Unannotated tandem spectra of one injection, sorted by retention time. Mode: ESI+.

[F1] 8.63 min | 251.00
       idx        m/z     height
         1     98.984        749
         2    101.892         20
         3    146.004         21
         4    174.992        999
         5    175.227         21
         6    204.262        163
         7    209.137         26
         8    216.018         26

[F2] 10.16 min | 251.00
       idx        m/z     height
         1     57.041         21
         2     98.984        801
         3    135.983         23
         4    146.057         22
         5    174.992        999
         6    176.169         23
         7    203.971         21
         8    204.175         36
         9    204.259        177
        10    221.816         22
        11    236.739         22
        12    249.044         26

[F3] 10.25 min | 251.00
       idx        m/z     height
         1     98.984        690
         2    120.018         21
         3    168.962         20
         4    174.992        999
         5    199.165         29
         6    204.169         30
         7    204.255        160

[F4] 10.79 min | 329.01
       idx        m/z     height
         1     98.984        129
         2    174.992        290
         3    176.989        136
         4    177.055         47
         5    204.258         71
         6    251.000        545
         7    252.004         69
         8    252.997        999
         9    273.818         90

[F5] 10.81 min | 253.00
       idx        m/z     height
         1     70.920         42
         2     98.984        999
         3     99.880         44
         4    100.891         51
         5    160.208         40
         6    165.071         35
         7    174.992        684
         8    175.996         73
         9    176.989        819
        10    204.260        358
        11    233.965         45

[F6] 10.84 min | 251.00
       idx        m/z     height
         1     82.924         21
         2     98.984        750
         3    119.155         23
         4    137.844         21
         5    149.916         22
         6    174.992        999
         7    196.183         21
         8    204.175         26
         9    204.260        162
        10    206.943         22
        11    216.018         27
        12    232.947         20

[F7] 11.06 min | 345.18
       idx        m/z     height
         1    142.086         20
         2    159.059        157
         3    175.053         36
         4    184.097        104
         5    204.260         76
         6    243.116        345
         7    261.126        999
         8    264.102         21
         9    273.818        107
        10    284.078         25
        11    327.173         43

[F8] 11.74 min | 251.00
       idx        m/z     height
         1     81.888         22
         2     98.984        692
         3    116.995         23
         4    172.991         21
         5    174.992        999
         6    198.958         22
         7    204.172         35
         8    204.257        173
         9    218.044         25

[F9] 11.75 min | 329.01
       idx        m/z     height
         1     98.984        136
         2    174.992        321
         3    176.989        162
         4    204.257         72
         5    251.000        503
         6    252.003         76
         7    252.997        999
         8    273.818         24
         9    275.200         46
        10    293.211         49
        11    311.221        128

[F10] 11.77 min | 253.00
       idx        m/z     height
         1     68.879         34
         2     84.918         35
         3     86.108         44
         4     98.915         36
         5     98.984        999
         6    167.133         33
         7    174.992        667
         8    175.992         31
         9    176.989        591
        10    181.923         40
        11    184.066         42
        12    201.152         42
        13    204.256        310
        14    229.033         36

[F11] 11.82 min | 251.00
       idx        m/z     height
         1     75.104         26
         2     77.914         24
         3     98.984        770
         4    105.944         21
         5    107.082         21
         6    112.031         22
         7    133.096         22
         8    164.898         23
         9    174.992        999
        10    175.093         28
        11    200.788         24
        12    204.170         35
        13    204.247         36
        14    204.255        172

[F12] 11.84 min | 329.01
       idx        m/z     height
         1     98.984        144
         2    174.992        325
         3    176.989        145
         4    204.258         75
         5    251.000        510
         6    252.004         88
         7    252.997        999
         8    273.818        103
         9    284.079         21
        10    311.221         32

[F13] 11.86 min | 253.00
       idx        m/z     height
         1     65.993         38
         2     74.021         42
         3     82.981         40
         4     91.892         51
         5     98.984        999
         6    104.101         43
         7    152.846         39
         8    155.943         39
         9    160.908         46
        10    174.992        663
        11    175.995         72
        12    176.989        703
        13    183.852         44
        14    199.168         58
        15    204.172         63
        16    204.258        340
        17    216.262         41
        18    243.051         39

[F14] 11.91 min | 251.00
       idx        m/z     height
         1     64.044         22
         2     98.984        773
         3    122.061         21
         4    139.169         20
         5    174.992        999
         6    193.003         29
         7    199.193         21
         8    204.173         33
         9    204.258        171
        10    217.178         23
        11    223.811         26
        12    239.770         21

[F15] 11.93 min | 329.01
       idx        m/z     height
         1     98.984        132
         2    174.992        317
         3    176.989        148
         4    204.257         79
         5    251.000        519
         6    252.003         64
         7    252.997        999
         8    273.818         98

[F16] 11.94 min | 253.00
       idx        m/z     height
         1     92.857         40
         2     98.984        999
         3    132.003         36
         4    132.997         51
         5    139.898         43
         6    140.839         34
         7    174.992        654
         8    176.989        589
         9    177.814         40
        10    184.861         32
        11    204.172         48
        12    204.257        318
        13    223.881         42
        14    226.869         49
        15    241.040         34
        16    242.233         40
        17    243.111         37

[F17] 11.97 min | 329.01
       idx        m/z     height
         1     98.984        143
         2    174.992        328
         3    176.989        159
         4    204.257         86
         5    251.000        523
         6    252.003         70
         7    252.997        999
         8    273.818         27
         9    284.078         20

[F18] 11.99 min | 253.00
       idx        m/z     height
         1     56.083         38
         2     57.926         38
         3     63.077         43
         4     68.045         39
         5     68.060         37
         6     75.087         40
         7     98.984        999
         8    105.082         45
         9    114.995         43
        10    142.973         40
        11    146.863         43
        12    149.960         45
        13    174.992        648
        14    176.989        553
        15    193.001         41
        16    204.255        377
        17    228.095         39
        18    239.094         44

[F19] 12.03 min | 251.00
       idx        m/z     height
         1     68.041         28
         2     81.033         23
         3     92.910         21
         4     98.984        758
         5    118.887         23
         6    128.946         20
         7    134.124         24
         8    154.826         22
         9    174.992        999
        10    185.205         21
        11    188.111         21
        12    199.173         31
        13    204.171         34
        14    204.255        167
        15    214.088         24
        16    219.915         22
        17    233.038         22
        18    234.956         21

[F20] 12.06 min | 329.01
       idx        m/z     height
         1     98.984        154
         2    174.992        345
         3    176.989        164
         4    204.257         83
         5    251.000        542
         6    252.003         68
         7    252.997        999
         8    273.818         96

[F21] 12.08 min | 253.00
       idx        m/z     height
         1     57.006         41
         2     86.097         44
         3     95.042         41
         4     96.988         44
         5     98.984        999
         6    111.911         44
         7    112.034         45
         8    113.102         42
         9    145.129         46
        10    161.004         45
        11    174.992        816
        12    176.989        652
        13    190.200         39
        14    199.161         53
        15    201.841         37
        16    204.174         59
        17    204.259        343
        18    243.740         44

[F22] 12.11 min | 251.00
       idx        m/z     height
         1     58.008         23
         2     69.959         23
         3     97.959         21
         4     98.984        695
         5    141.840         25
         6    163.113         22
         7    165.914         24
         8    174.992        999
         9    180.101         21
        10    189.906         23
        11    199.165         25
        12    204.170         38
        13    204.255        172
        14    212.080         23
        15    223.249         23
        16    223.851         26
        17    239.001         24
        18    244.944         23

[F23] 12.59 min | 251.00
       idx        m/z     height
         1     60.059         21
         2     68.099         22
         3     85.120         23
         4     98.984        795
         5    118.062         28
         6    143.907         24
         7    151.902         22
         8    174.992        999
         9    199.152         35
        10    204.173         34
        11    204.258        196
        12    219.944         24

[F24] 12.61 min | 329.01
       idx        m/z     height
         1     98.984        148
         2    174.992        329
         3    176.989        157
         4    204.259         83
         5    251.000        568
         6    252.004         69
         7    252.997        999
         8    273.817         24
         9    293.211         20

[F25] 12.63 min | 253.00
       idx        m/z     height
         1     78.877         38
         2     98.984        999
         3     99.931         40
         4     99.963         41
         5    165.015         45
         6    170.846         38
         7    174.992        694
         8    176.989        701
         9    204.176         77
        10    204.261        348
        11    209.138         42
        12    237.104         42
        13    238.856         54

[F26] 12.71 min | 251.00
       idx        m/z     height
         1     61.989         23
         2     73.100         20
         3     98.984        704
         4    125.003         21
         5    143.182         22
         6    170.124         23
         7    174.992        999
         8    199.142         35
         9    200.980         24
        10    204.172         34
        11    204.258        172
        12    225.130         27
        13    246.763         21

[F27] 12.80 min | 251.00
       idx        m/z     height
         1     58.931         21
         2     71.051         21
         3     82.033         23
         4     96.008         22
         5     98.984        719
         6    109.958         21
         7    139.159         23
         8    158.044         22
         9    174.992        999
        10    199.150         30
        11    204.172         49
        12    204.257        193
        13    206.848         21
        14    216.019         29
        15    216.102         27
        16    223.839         22
        17    224.980         20

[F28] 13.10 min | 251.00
       idx        m/z     height
         1     63.056         21
         2     64.941         22
         3     71.076         21
         4     98.984        739
         5    100.018         23
         6    100.857         24
         7    106.086         21
         8    114.117         26
         9    149.169         24
        10    174.992        999
        11    181.908         21
        12    193.003         45
        13    199.179         27
        14    204.173         47
        15    204.257        194
        16    206.901         27
        17    238.058         24

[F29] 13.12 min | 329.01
       idx        m/z     height
         1     98.984        141
         2    174.992        339
         3    176.989        155
         4    204.256         85
         5    251.000        574
         6    252.003         85
         7    252.997        999
         8    264.103         20
         9    273.818        119
        10    284.078         23
        11    311.222         28

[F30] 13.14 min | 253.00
       idx        m/z     height
         1     73.933         37
         2     98.984        999
         3     99.863         36
         4    102.919         41
         5    116.002         37
         6    116.959         41
         7    146.079         35
         8    174.992        655
         9    176.989        672
        10    177.092         41
        11    186.842         40
        12    187.164         45
        13    190.157         45
        14    199.163         48
        15    204.171         57
        16    204.256        344
        17    209.931         41
        18    227.157         41

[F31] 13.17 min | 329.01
       idx        m/z     height
         1     98.984        133
         2    174.992        348
         3    176.989        153
         4    204.256         78
         5    251.000        533
         6    252.004         59
         7    252.997        999
         8    273.818        105
         9    284.078         21
        10    311.221         26

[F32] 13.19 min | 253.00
       idx        m/z     height
         1     55.009         38
         2     55.029         42
         3     55.055         41
         4     56.008         38
         5     86.011         41
         6     98.984        999
         7    101.988         41
         8    122.116         54
         9    131.847         45
        10    145.845         42
        11    163.949         49
        12    174.992        700
        13    176.989        699
        14    204.172         49
        15    204.258        340
        16    204.797         39
        17    217.109         48
        18    236.242         47

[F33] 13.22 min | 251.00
       idx        m/z     height
         1     57.080         22
         2     68.960         21
         3     84.930         25
         4     92.118         20
         5     98.984        775
         6    134.843         24
         7    143.062         21
         8    164.970         24
         9    168.810         20
        10    174.992        999
        11    192.819         23
        12    204.176         32
        13    204.260        175
        14    243.146         23

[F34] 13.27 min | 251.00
       idx        m/z     height
         1     77.056         22
         2     79.901         23
         3     89.027         22
         4     98.984        702
         5    106.981         22
         6    108.953         23
         7    118.044         23
         8    141.116         23
         9    174.992        999
        10    182.004         21
        11    199.164         36
        12    202.253         23
        13    204.175         31
        14    204.260        194
        15    216.017         29
        16    226.824         25
        17    228.153         25
        18    242.120         25

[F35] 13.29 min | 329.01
       idx        m/z     height
         1     98.984        131
         2    174.992        317
         3    176.989        141
         4    204.260         84
         5    251.000        547
         6    252.003         68
         7    252.997        999
         8    273.818        104
         9    293.211         46
        10    311.221         39

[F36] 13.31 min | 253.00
       idx        m/z     height
         1     56.976         43
         2     66.999         47
         3     73.006         44
         4     77.942         46
         5     83.082         41
         6     98.984        999
         7    113.086         44
         8    141.001         41
         9    141.004         41
        10    158.941         44
        11    163.941         42
        12    174.992        702
        13    176.989        715
        14    199.158         52
        15    204.250         72
        16    204.258        369
        17    205.969         44

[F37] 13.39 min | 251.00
       idx        m/z     height
         1     64.020         25
         2     88.035         28
         3     98.984        744
         4    163.899         25
         5    174.992        999
         6    204.257        184
         7    216.018         37

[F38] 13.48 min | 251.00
       idx        m/z     height
         1     98.984        840
         2    100.132         35
         3    112.026         23
         4    112.865         25
         5    116.943         22
         6    116.995         32
         7    150.077         24
         8    158.800         27
         9    166.947         23
        10    170.799         26
        11    174.992        999
        12    182.191         23
        13    189.846         24
        14    204.170         27
        15    204.257        193
        16    205.077         23
        17    209.926         26
        18    244.153         31

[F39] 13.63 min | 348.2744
       idx        m/z     height
         1    109.101         45
         2    135.116         22
         3    149.132         59
         4    155.106        288
         5    159.116         39
         6    173.116        350
         7    177.127         58
         8    204.260         26
         9    213.147        999
        10    273.817         30
        11    277.215        136
        12    295.225        610
        13    313.236         98
        14    330.262         30

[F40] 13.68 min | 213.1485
       idx        m/z     height
         1     67.054         46
         2     81.069        147
         3     93.069         63
         4     95.085         63
         5     97.064         36
         6    111.080         47
         7    117.069         39
         8    125.985         50
         9    131.085         28
        10    133.100        163
        11    135.116        278
        12    143.996         48
        13    149.131        999
        14    159.116        627
        15    177.126        734
        16    184.150         22
        17    204.258        116
        18    213.147        588

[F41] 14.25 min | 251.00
       idx        m/z     height
         1     77.896         23
         2     98.984        716
         3    174.992        999
         4    204.175         36
         5    204.260        180
         6    216.018         23

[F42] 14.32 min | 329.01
       idx        m/z     height
         1     98.984        124
         2    174.992        351
         3    176.989        150
         4    204.259         90
         5    251.000        544
         6    252.003         71
         7    252.997        999
         8    264.104         21
         9    273.818        116

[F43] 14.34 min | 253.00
       idx        m/z     height
         1     58.010         39
         2     67.927         41
         3     92.951         44
         4     98.984        999
         5    110.850         44
         6    135.071         40
         7    137.936         41
         8    145.074         39
         9    171.869         42
        10    172.184         43
        11    174.992        662
        12    176.989        710
        13    185.937         43
        14    199.162         75
        15    204.176         81
        16    204.260        371
        17    215.149         55
        18    222.984         43

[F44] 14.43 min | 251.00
       idx        m/z     height
         1     60.036         22
         2     65.032         21
         3     81.975         21
         4     98.984        722
         5    149.873         24
         6    154.122         21
         7    173.006         21
         8    174.992        999
         9    177.127         24
        10    184.807         22
        11    186.781         23
        12    193.785         23
        13    199.772         26
        14    204.173         28
        15    204.257        188
        16    221.019         23
        17    236.962         26

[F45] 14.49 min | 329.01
       idx        m/z     height
         1     98.984        125
         2    174.992        308
         3    176.989        158
         4    204.256         83
         5    251.000        486
         6    252.003         66
         7    252.997        999
         8    273.818         23

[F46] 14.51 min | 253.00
       idx        m/z     height
         1     63.033         39
         2     83.099         46
         3     97.902         39
         4     98.984        999
         5    100.048         41
         6    107.041         43
         7    109.076         41
         8    115.870         47
         9    119.113         33
        10    135.108         51
        11    174.992        621
        12    176.989        600
        13    199.157         52
        14    204.173         67
        15    204.258        343
        16    244.089         45

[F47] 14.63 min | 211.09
       idx        m/z     height
         1     86.096         30
         2    113.850         16
         3    138.128         21
         4    155.154         20
         5    169.076        784
         6    170.079         39
         7    175.148         38
         8    183.149        195
         9    185.071        195
        10    193.122         37
        11    193.158         71
        12    194.079         56
        13    194.117         27
        14    204.171         23
        15    204.256         97
        16    211.086        999

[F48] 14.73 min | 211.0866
       idx        m/z     height
         1     54.911         30
         2    117.008         28
         3    131.940         26
         4    139.106         28
         5    153.981         26
         6    154.993         27
         7    169.076        999
         8    170.079        222
         9    183.149        187
        10    184.048         30
        11    185.071        228
        12    186.073         39
        13    193.114         27
        14    194.079        321
        15    201.848         31
        16    204.173         39
        17    204.258        212
        18    211.086        540

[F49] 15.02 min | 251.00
       idx        m/z     height
         1     65.985         21
         2     67.994         20
         3     72.015         24
         4     74.923         21
         5     80.074         21
         6     87.909         20
         7     98.984        666
         8    117.907         21
         9    122.855         22
        10    174.992        999
        11    183.878         24
        12    199.119         29
        13    204.174         40
        14    204.259        182
        15    222.126         22
        16    231.940         25

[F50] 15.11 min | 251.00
       idx        m/z     height
         1     66.003         23
         2     82.968         25
         3     98.984        720
         4     99.011         22
         5    114.036         28
         6    162.145         20
         7    174.992        999
         8    199.145         35
         9    204.174         41
        10    204.258        171
        11    204.952         21
        12    205.165         21
        13    222.231         25
        14    222.268         22

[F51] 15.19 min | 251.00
       idx        m/z     height
         1     58.047         26
         2     61.958         25
         3     65.983         26
         4     68.982         25
         5     69.090         26
         6     98.984        745
         7     99.028         26
         8    117.141         26
         9    162.808         26
        10    167.056         26
        11    174.992        999
        12    204.173         43
        13    204.258        206

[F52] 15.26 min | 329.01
       idx        m/z     height
         1     98.984        123
         2    174.992        328
         3    176.989        150
         4    204.258         93
         5    251.000        548
         6    252.003         74
         7    252.997        999
         8    273.818        122
         9    293.211         46
        10    311.221         72

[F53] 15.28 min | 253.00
       idx        m/z     height
         1     65.057         43
         2     78.093         44
         3     84.059         43
         4     98.984        999
         5    132.079         44
         6    149.895         48
         7    154.972         48
         8    163.940         46
         9    174.992        679
        10    176.989        672
        11    199.159         59
        12    202.983         50
        13    204.172         63
        14    204.257        409
        15    206.178         48
        16    213.219         53
        17    216.076         49
        18    229.208         46

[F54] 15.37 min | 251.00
       idx        m/z     height
         1     75.039         21
         2     83.032         21
         3     96.102         21
         4     98.984        681
         5    125.117         23
         6    162.856         27
         7    167.795         20
         8    167.798         21
         9    174.992        999
        10    193.003         29
        11    202.226         20
        12    204.171         41
        13    204.256        174
        14    222.119         22

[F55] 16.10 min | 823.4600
       idx        m/z     height
         1    273.818         81
         2    321.181         28
         3    338.208         57
         4    356.218        189
         5    441.250         27
         6    468.249         59
         7    485.276        265
         8    503.286        571
         9    540.318         67
        10    556.348         42
        11    581.331         26
        12    584.344        295
        13    602.354        412
        14    703.416         58
        15    761.422        103
        16    779.432        436
        17    787.437         37
        18    805.448        999

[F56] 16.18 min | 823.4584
       idx        m/z     height
         1    273.818         66
         2    328.224         27
         3    338.207         70
         4    356.218        204
         5    441.249         28
         6    468.250         67
         7    485.276        295
         8    503.286        598
         9    540.318         67
        10    556.348         44
        11    581.334         37
        12    584.344        319
        13    602.355        405
        14    703.417         54
        15    761.421         96
        16    779.432        427
        17    787.439         32
        18    805.448        999

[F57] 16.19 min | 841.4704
       idx        m/z     height
         1    486.260         44
         2    503.286         89
         3    599.344         51
         4    602.355        311
         5    603.357         29
         6    805.449         27
         7    823.459        999
         8    824.463        161

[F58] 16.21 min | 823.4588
       idx        m/z     height
         1    273.818         62
         2    338.207         63
         3    356.218        222
         4    468.249         56
         5    485.276        295
         6    486.259         27
         7    503.286        578
         8    540.319         56
         9    556.350         37
        10    581.333         43
        11    584.344        291
        12    602.354        415
        13    703.416         64
        14    761.422        105
        15    779.432        412
        16    787.437         42
        17    805.448        999
        18    806.452         47

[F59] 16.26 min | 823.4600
       idx        m/z     height
         1    273.818        194
         2    284.078         37
         3    338.207         63
         4    356.218        203
         5    468.249         47
         6    485.276        260
         7    503.286        617
         8    540.317         53
         9    556.350         40
        10    574.354         34
        11    584.344        246
        12    602.355        407
        13    645.303         52
        14    703.416         76
        15    761.420         99
        16    779.432        387
        17    804.500        493
        18    805.451        999

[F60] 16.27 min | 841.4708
       idx        m/z     height
         1    273.818         53
         2    486.260         30
         3    503.286         56
         4    599.344         43
         5    602.354        234
         6    603.356         27
         7    823.459        999
         8    824.461        178

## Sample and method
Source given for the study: Bacteria
Acquired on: LTQ Orbitrap
Sample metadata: method: LTQ Orbitrap positive mode; medium: ISP-2 broth with sea salt; material: fermentation extract (cells and resin, ethyl acetate); strain: isolate KP072
Study: Using molecular networking for microbial secondary metabolite bioprocessing
Accession: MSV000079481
